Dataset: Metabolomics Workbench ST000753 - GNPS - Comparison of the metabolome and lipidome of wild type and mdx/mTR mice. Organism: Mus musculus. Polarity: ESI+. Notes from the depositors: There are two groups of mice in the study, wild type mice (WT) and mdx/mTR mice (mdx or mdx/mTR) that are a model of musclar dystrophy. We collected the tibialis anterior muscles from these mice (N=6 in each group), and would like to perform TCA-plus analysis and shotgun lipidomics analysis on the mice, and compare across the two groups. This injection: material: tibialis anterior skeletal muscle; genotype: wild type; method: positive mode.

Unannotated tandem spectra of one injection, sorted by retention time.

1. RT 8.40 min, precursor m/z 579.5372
Ion m/z,Relative (%)
301.141,100
579.534,94

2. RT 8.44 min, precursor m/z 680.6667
Ion m/z,Relative (%)
59.063,3
263.236,7
381.300,21
383.317,66
407.317,89
409.333,22
435.346,3
439.203,3
495.267,12
547.472,4
551.329,16
575.505,100
603.535,2
607.393,23
663.455,77
663.555,3

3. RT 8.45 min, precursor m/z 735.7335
Ion m/z,Relative (%)
88.112,24
184.073,9
185.078,2
264.269,3
612.615,1
630.615,20
647.504,1
648.628,8
733.245,1
735.735,100

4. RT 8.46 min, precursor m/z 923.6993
Ion m/z,Relative (%)
184.075,1
301.140,7
578.535,2
644.597,11
645.542,23
645.572,7
645.603,21
655.618,2
779.601,2
779.641,1
783.576,1
806.572,2
836.612,5
836.640,1
837.690,1
838.682,31
841.720,2
865.682,1
888.658,1
888.719,1
906.769,1
923.690,100

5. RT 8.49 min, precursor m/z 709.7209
Ion m/z,Relative (%)
59.063,51
88.112,100
408.313,27
409.312,27
409.324,36
410.332,46
411.335,26
412.337,33
438.359,30
551.343,21
552.346,27
575.485,41
576.501,24
603.523,44
604.510,20
604.532,31
604.608,43
622.627,20
660.644,28
664.483,58
691.635,47
692.576,62

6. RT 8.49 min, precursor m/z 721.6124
Ion m/z,Relative (%)
59.062,22
451.235,1
580.547,4
661.529,1
719.195,1
721.604,100

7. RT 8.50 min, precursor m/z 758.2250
Ion m/z,Relative (%)
147.065,1
184.072,2
207.030,1
221.083,3
266.997,1
281.051,14
295.102,1
326.964,1
341.017,6
355.069,4
415.036,4
429.087,8
503.106,13
741.197,1
758.222,100

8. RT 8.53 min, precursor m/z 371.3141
Ion m/z,Relative (%)
59.063,100
88.113,41
101.057,15
101.063,5
102.129,22
111.042,34
129.052,76
147.062,59
166.948,6
241.173,53
241.195,8
268.981,64
355.072,37

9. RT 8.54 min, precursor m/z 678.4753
Ion m/z,Relative (%)
89.062,1
133.089,2
175.091,1
177.114,2
184.068,2
247.207,1
265.160,1
273.236,1
291.231,2
291.243,2
580.538,15
580.564,4
618.178,5
643.517,1
643.561,3
643.651,6
660.628,1
661.448,8
661.468,4
661.612,2
661.642,3
678.477,100

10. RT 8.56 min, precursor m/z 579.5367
Ion m/z,Relative (%)
301.141,100
579.534,32

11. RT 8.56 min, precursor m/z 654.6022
Ion m/z,Relative (%)
313.269,7
313.284,7
327.285,5
339.293,20
339.313,5
341.309,10
353.303,7
355.325,30
367.327,9
381.300,6
381.332,8
549.484,6
581.242,5
587.555,3
605.526,2
606.630,5
619.572,100
636.628,9
637.277,2
637.303,3
637.561,6
637.591,4

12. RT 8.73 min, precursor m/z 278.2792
Ion m/z,Relative (%)
59.060,3
65.042,7
98.975,18
149.021,100
158.011,74
205.086,39
218.030,12
218.071,3
218.080,5
221.132,5
243.127,22
261.246,7

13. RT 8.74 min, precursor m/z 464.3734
Ion m/z,Relative (%)
74.097,63
88.119,2
205.092,2
429.273,2
434.344,2
447.344,10
447.417,3
447.495,3
464.380,100

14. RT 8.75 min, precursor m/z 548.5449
Ion m/z,Relative (%)
102.134,1
107.049,1
149.060,3
167.069,3
252.270,4
264.268,32
282.280,8
284.304,1
419.342,1
419.357,9
466.502,3
475.413,6
475.430,2
489.250,2
530.514,3
530.543,3
531.263,3
531.365,5
531.403,5
531.441,1
546.787,1
548.540,100

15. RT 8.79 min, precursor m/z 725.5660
Ion m/z,Relative (%)
59.062,12
60.066,1
60.083,1
88.112,1
335.127,2
383.314,1
385.278,1
386.268,1
409.339,1
552.345,1
553.341,2
608.401,2
609.397,2
664.445,2
664.474,1
665.461,20
666.480,3
708.507,4
723.297,1
725.575,100

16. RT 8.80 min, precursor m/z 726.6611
Ion m/z,Relative (%)
59.062,3
88.112,11
197.078,2
269.220,1
311.239,1
335.123,1
339.288,1
381.349,1
385.277,2
410.339,1
425.349,1
446.321,2
509.427,1
610.397,1
645.601,1
666.479,4
685.437,32
691.612,4
691.675,1
709.593,1
709.621,6
726.651,100

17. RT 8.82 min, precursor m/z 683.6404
Ion m/z,Relative (%)
383.316,35
384.320,43
409.333,40
410.336,83
577.519,14
578.525,100
666.577,3

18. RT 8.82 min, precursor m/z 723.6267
Ion m/z,Relative (%)
59.063,14
495.266,2
551.332,3
580.392,1
607.392,4
608.576,1
663.455,18
664.443,1
706.511,7
723.627,100

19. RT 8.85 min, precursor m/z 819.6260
Ion m/z,Relative (%)
59.063,27
184.070,54
184.088,10
185.073,8
429.236,26
547.489,12
548.480,7
634.586,27
672.609,16
678.537,12
732.601,7
759.595,43
761.594,100
784.724,9
787.725,12
801.609,15
801.727,20
802.493,10
802.636,9
802.694,7
802.733,13
802.767,20

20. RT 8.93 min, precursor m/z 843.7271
Ion m/z,Relative (%)
184.072,11
785.584,1
794.615,1
825.703,1
825.740,1
826.652,1
841.042,1
843.728,100

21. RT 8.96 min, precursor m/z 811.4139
Ion m/z,Relative (%)
184.071,10
185.074,1
550.492,1
578.523,1
628.524,1
653.307,1
693.364,1
709.380,27
752.526,2
794.542,1
794.616,4
794.733,1
811.407,100

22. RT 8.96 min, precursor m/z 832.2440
Ion m/z,Relative (%)
147.063,1
184.072,3
207.029,1
221.084,4
267.000,1
281.052,6
295.108,1
341.019,3
355.070,19
400.981,1
415.037,2
429.088,3
489.056,1
503.108,4
577.132,2
649.514,1
691.656,1
773.512,1
815.223,1
832.244,100

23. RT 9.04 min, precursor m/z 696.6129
Ion m/z,Relative (%)
265.256,1
383.317,1
395.317,4
397.331,24
409.331,7
411.353,1
423.347,27
425.362,1
523.482,1
563.514,1
577.518,30
579.542,1
581.542,11
591.536,8
605.556,2
660.665,1
678.680,6
679.598,1
696.618,100

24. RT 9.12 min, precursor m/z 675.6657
Ion m/z,Relative (%)
360.353,18
640.630,100
658.641,3
675.668,13

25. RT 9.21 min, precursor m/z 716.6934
Ion m/z,Relative (%)
59.063,20
699.603,2
714.300,1
716.692,100

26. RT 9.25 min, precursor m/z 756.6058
Ion m/z,Relative (%)
184.073,1
337.243,11
355.248,1
397.305,1
416.311,1
573.511,1
636.539,1
696.588,22
697.470,1
697.505,1
714.585,1
741.628,1
756.607,100

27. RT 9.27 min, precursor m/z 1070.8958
Ion m/z,Relative (%)
413.267,63
663.450,15
680.473,5
680.624,69
1070.896,100

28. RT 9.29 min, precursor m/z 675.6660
Ion m/z,Relative (%)
360.353,15
640.631,100
658.643,3
675.669,13

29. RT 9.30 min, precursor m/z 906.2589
Ion m/z,Relative (%)
207.032,1
221.085,3
281.050,3
295.104,1
341.018,3
355.069,11
369.123,1
415.038,1
429.090,16
503.105,2
577.127,1
651.151,1
889.234,1
906.263,100

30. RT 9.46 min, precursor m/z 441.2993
Ion m/z,Relative (%)
95.088,2
149.130,3
177.167,3
181.092,3
182.058,3
189.165,2
195.101,3
197.080,49
211.101,3
231.102,5
231.213,5
233.111,2
235.133,3
237.107,2
263.136,2
277.141,3
383.310,2
391.252,4
395.289,5
409.278,8
423.290,15
441.299,100

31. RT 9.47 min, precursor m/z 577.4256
Ion m/z,Relative (%)
135.116,1
163.146,1
175.146,1
177.162,1
189.166,1
197.080,25
231.096,1
235.091,1
237.110,3
245.217,2
313.181,1
325.296,1
381.356,2
443.444,1
455.311,1
481.320,1
495.350,1
527.390,1
545.395,2
559.396,1
559.418,2
577.422,100

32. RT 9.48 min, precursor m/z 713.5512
Ion m/z,Relative (%)
149.132,2
163.146,1
197.080,14
237.109,1
305.176,1
411.350,6
412.348,10
439.374,10
440.382,15
468.417,3
495.440,1
496.450,3
517.464,2
535.400,1
551.504,2
552.513,4
579.540,3
580.538,16
681.530,1
695.560,1
711.384,1
713.546,100

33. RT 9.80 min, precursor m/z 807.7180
Ion m/z,Relative (%)
59.062,5
184.072,49
185.076,8
797.657,3
807.709,100

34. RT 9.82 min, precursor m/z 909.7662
Ion m/z,Relative (%)
59.063,4
576.502,1
599.487,1
599.512,1
824.682,15
849.724,1
877.705,1
892.677,1
892.718,1
909.765,100

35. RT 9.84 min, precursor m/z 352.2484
Ion m/z,Relative (%)
59.065,3
74.098,100
86.096,2
268.274,2
279.162,5
335.309,2
352.251,46

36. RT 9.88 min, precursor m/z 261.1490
Ion m/z,Relative (%)
98.978,100
99.977,62
140.003,81
141.014,27
158.998,50
159.031,7
160.003,14
160.011,22
160.037,36
201.054,16
201.068,16

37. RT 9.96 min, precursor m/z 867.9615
Ion m/z,Relative (%)
311.241,9
341.311,3
373.231,3
454.369,4
523.476,100
552.508,5
563.820,8
564.803,8
573.507,4
579.528,3
594.510,3
595.469,32
595.499,8
623.504,35
780.555,4
808.558,4
809.587,9
850.731,5
850.809,5
851.716,19
851.742,4
865.992,4

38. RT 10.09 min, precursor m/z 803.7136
Ion m/z,Relative (%)
95.079,1
239.233,1
263.239,2
413.268,12
473.432,1
521.456,7
523.471,28
547.472,25
549.486,14
575.503,22
577.513,3
603.534,2
743.607,1
743.627,2
771.753,1
785.670,3
785.708,3
785.763,1
785.816,2
786.797,1
803.705,100

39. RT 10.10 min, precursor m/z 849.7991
Ion m/z,Relative (%)
264.241,3
547.471,8
548.474,31
549.480,63
550.486,80
551.494,73
552.497,55
573.487,8
574.491,34
575.495,75
576.502,100
577.510,93
578.513,81
601.518,3
602.523,17
603.524,35
604.529,36
605.542,2
606.548,2
814.727,5
832.739,34
847.055,4

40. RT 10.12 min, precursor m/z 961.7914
Ion m/z,Relative (%)
588.509,1
613.474,1
615.502,1
627.521,2
628.540,4
636.484,1
664.567,1
810.726,2
810.778,1
878.709,2
879.732,24
879.782,2
901.659,3
901.691,6
901.736,1
903.733,8
917.709,2
926.805,2
943.906,1
944.768,1
944.795,4
961.798,100

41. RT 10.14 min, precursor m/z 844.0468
Ion m/z,Relative (%)
184.067,13
573.489,60
811.852,57
825.831,100

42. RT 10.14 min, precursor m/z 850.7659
Ion m/z,Relative (%)
548.473,1
549.481,3
550.485,6
551.491,10
552.497,9
553.503,5
574.491,2
575.491,7
576.501,12
577.505,14
578.513,9
579.518,6
602.518,1
603.528,2
604.513,1
604.534,2
605.533,3
799.633,1
815.657,1
815.717,1
833.743,5
850.768,100

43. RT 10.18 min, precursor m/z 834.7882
Ion m/z,Relative (%)
184.072,2
263.236,3
521.456,3
535.472,64
537.488,61
547.472,17
549.488,47
561.488,96
563.504,80
575.503,100
577.518,8
589.519,29
603.533,6
817.723,8
832.094,3

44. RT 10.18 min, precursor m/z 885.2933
Ion m/z,Relative (%)
313.266,1
537.496,2
551.504,4
552.498,2
552.525,1
561.493,1
563.513,5
564.488,2
575.483,1
575.514,2
579.817,2
580.827,34
581.835,20
582.846,1
600.486,2
611.502,4
612.507,2
612.888,16
613.888,10
867.744,2
868.753,3
885.292,100

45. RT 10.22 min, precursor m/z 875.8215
Ion m/z,Relative (%)
59.063,3
263.236,3
573.489,3
574.490,11
575.502,56
576.507,100
577.513,62
578.518,71
579.522,15
580.529,10
599.504,4
600.507,19
601.514,55
602.519,72
603.534,18
604.536,29
840.747,7
857.750,2
858.758,57
872.991,4

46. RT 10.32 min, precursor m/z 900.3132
Ion m/z,Relative (%)
339.291,2
552.513,3
577.521,8
578.523,15
579.523,4
599.502,3
600.510,4
601.521,100
603.537,50
625.519,3
626.521,9
627.534,4
882.765,5
883.778,16
900.326,2

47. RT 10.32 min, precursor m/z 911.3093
Ion m/z,Relative (%)
565.518,7
566.522,2
601.511,1
603.542,1
605.839,1
606.848,14
607.856,19
608.865,14
609.861,7
609.887,4
610.874,11
611.883,9
612.890,2
612.918,2
613.882,1
613.898,1
623.503,1
624.504,1
853.716,6
853.766,1
908.382,1
911.308,100

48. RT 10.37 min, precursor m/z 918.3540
Ion m/z,Relative (%)
611.926,4
612.887,31
613.893,100
614.901,32
615.524,3
615.897,5
915.421,3
918.355,73

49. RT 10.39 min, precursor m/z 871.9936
Ion m/z,Relative (%)
184.068,10
551.498,36
573.501,68
574.475,36
574.499,9
574.521,18
575.499,100
577.529,18
598.489,14
601.536,28
821.761,22
853.885,11
854.705,50

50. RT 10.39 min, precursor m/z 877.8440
Ion m/z,Relative (%)
263.236,2
264.242,2
265.250,2
574.492,2
575.504,15
576.507,52
577.513,92
578.518,100
579.528,70
580.530,54
601.523,8
602.524,41
603.528,83
604.532,82
605.544,9
606.545,10
842.763,5
860.773,31
874.984,4

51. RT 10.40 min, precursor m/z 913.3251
Ion m/z,Relative (%)
607.853,4
608.861,37
609.868,43
610.873,36
611.880,26
612.886,15
613.892,7
614.898,1
910.402,1
913.321,100

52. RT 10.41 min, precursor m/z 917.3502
Ion m/z,Relative (%)
610.925,2
611.879,25
612.884,91
613.891,73
614.895,17
914.414,4
917.345,100

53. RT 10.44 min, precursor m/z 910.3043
Ion m/z,Relative (%)
604.837,2
605.842,13
606.847,15
607.855,15
608.864,12
609.868,11
610.870,7
611.880,4
612.887,3
612.917,1
628.543,1
630.564,1
892.785,1
907.386,1
910.303,100

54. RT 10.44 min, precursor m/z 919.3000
Ion m/z,Relative (%)
612.885,6
613.892,65
614.896,100
615.899,9

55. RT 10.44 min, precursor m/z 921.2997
Ion m/z,Relative (%)
613.893,2
614.894,7
615.897,12
616.904,10
918.358,1
921.311,100

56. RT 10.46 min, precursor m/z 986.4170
Ion m/z,Relative (%)
88.113,9
102.129,1
103.088,1
431.084,1
828.543,1
867.734,1
868.724,1
868.763,1
873.305,1
904.754,1
969.637,1
969.732,3
986.421,100

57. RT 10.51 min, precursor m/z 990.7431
Ion m/z,Relative (%)
551.510,4
601.513,4
617.554,9
643.562,3
649.544,3
677.549,9
691.596,6
693.591,5
829.712,4
856.737,13
883.725,3
905.781,14
907.819,4
908.770,40
930.682,6
930.721,3
931.730,59
932.775,39
973.633,4
973.763,5
973.831,13
990.742,100

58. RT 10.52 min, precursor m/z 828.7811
Ion m/z,Relative (%)
527.484,1
551.511,2
552.507,12
553.510,33
554.513,42
555.514,29
581.533,1
583.554,1
645.488,1
826.109,2
828.784,100

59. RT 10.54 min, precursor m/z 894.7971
Ion m/z,Relative (%)
59.063,7
88.113,100
549.534,4
551.495,7
552.507,14
577.520,20
578.526,29
807.558,4
807.591,3
829.663,8
834.765,12
859.705,6
877.741,3

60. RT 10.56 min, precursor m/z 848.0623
Ion m/z,Relative (%)
339.281,10
547.463,26
547.488,19
548.474,58
549.478,66
550.492,69
551.493,13
562.556,13
573.481,39
574.496,64
575.494,89
576.501,70
576.545,13
577.517,17
577.544,24
602.507,49
603.530,9
760.571,20
760.602,15
830.715,11
830.736,32
830.846,100

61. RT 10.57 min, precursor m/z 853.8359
Ion m/z,Relative (%)
550.484,2
551.496,13
552.506,32
553.510,51
554.513,38
577.513,13
578.522,52
579.526,100
580.529,90
581.538,3
608.568,2

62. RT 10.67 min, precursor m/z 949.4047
Ion m/z,Relative (%)
88.113,1
301.143,1
611.877,1
612.886,13
613.889,8
614.900,1
643.931,2
644.939,32
645.947,15
646.955,2
949.403,100

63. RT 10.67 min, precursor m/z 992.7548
Ion m/z,Relative (%)
575.506,1
693.575,1
695.593,1
907.772,31
910.797,7
923.798,1
932.761,1
934.793,14
948.730,1
957.806,1
975.832,2
975.864,1
992.754,100
